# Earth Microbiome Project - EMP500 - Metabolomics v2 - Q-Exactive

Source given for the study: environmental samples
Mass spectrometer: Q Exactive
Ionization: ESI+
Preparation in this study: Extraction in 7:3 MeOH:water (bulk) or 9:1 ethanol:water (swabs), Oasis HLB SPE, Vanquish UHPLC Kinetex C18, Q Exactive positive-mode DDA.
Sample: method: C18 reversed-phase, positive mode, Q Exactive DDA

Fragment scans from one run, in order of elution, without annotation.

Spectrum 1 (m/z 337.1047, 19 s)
peak_list = {80.948: 100, 82.945: 13, 95.102: 4, 164.920: 64, 278.901: 9, 337.105: 48}

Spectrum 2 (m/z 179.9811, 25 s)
peak_list = {82.014: 13, 100.024: 100, 118.035: 50, 121.089: 5, 156.965: 3, 174.975: 5, 179.981: 45}

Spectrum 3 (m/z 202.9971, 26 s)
peak_list = {82.014: 12, 86.097: 100, 100.024: 72, 118.035: 27, 147.991: 5, 156.997: 6, 179.981: 58, 197.992: 59}

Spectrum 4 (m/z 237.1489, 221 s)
peak_list = {81.070: 12, 91.054: 21, 93.069: 17, 99.043: 16, 109.064: 16, 119.085: 11, 121.064: 16, 121.101: 11, 131.085: 15, 135.080: 24, 137.060: 23, 139.074: 12, 151.074: 14, 159.117: 100, 163.075: 33, 177.128: 33, 181.086: 57, 219.138: 24}

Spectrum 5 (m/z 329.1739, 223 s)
peak_list = {81.070: 6, 83.049: 7, 85.888: 6, 100.103: 6, 109.065: 12, 111.045: 6, 116.885: 6, 147.080: 7, 166.861: 7, 199.112: 8, 212.200: 11, 329.173: 100}

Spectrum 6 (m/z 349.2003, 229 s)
peak_list = {79.054: 8, 81.070: 7, 91.054: 10, 93.070: 10, 95.086: 7, 105.070: 13, 109.065: 9, 119.086: 8, 123.081: 8, 250.860: 6, 269.946: 7, 313.179: 8, 331.190: 16, 349.199: 100}

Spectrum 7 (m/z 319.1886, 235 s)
peak_list = {109.101: 5, 165.113: 4, 283.171: 5, 301.178: 12, 319.188: 100}

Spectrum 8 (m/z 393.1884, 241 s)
peak_list = {53.042: 45, 70.003: 57, 113.851: 63, 117.936: 62, 122.867: 56, 215.780: 65, 361.197: 65, 375.219: 100}

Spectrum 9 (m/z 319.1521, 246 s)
peak_list = {83.049: 7, 95.085: 7, 109.101: 11, 119.085: 6, 260.166: 6, 301.181: 8, 319.152: 100}

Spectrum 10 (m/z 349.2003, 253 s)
peak_list = {67.055: 7, 79.054: 8, 81.070: 11, 93.070: 14, 95.086: 11, 105.070: 7, 107.049: 9, 107.085: 8, 109.065: 17, 121.065: 12, 133.065: 7, 137.060: 8, 147.080: 8, 149.096: 13, 313.184: 7, 331.153: 7, 331.190: 18, 349.199: 100}

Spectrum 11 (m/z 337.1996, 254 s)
peak_list = {61.937: 4, 81.070: 6, 83.086: 4, 95.085: 5, 134.096: 6, 273.812: 4, 319.188: 5, 319.225: 6, 334.046: 6, 337.199: 100}

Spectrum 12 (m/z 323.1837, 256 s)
peak_list = {57.034: 6, 71.050: 6, 81.070: 11, 95.049: 6, 95.086: 14, 105.070: 5, 107.086: 8, 109.065: 7, 123.081: 5, 133.101: 5, 135.117: 5, 137.046: 5, 137.060: 13, 145.101: 5, 231.174: 4, 305.173: 13, 306.331: 5, 323.183: 100}
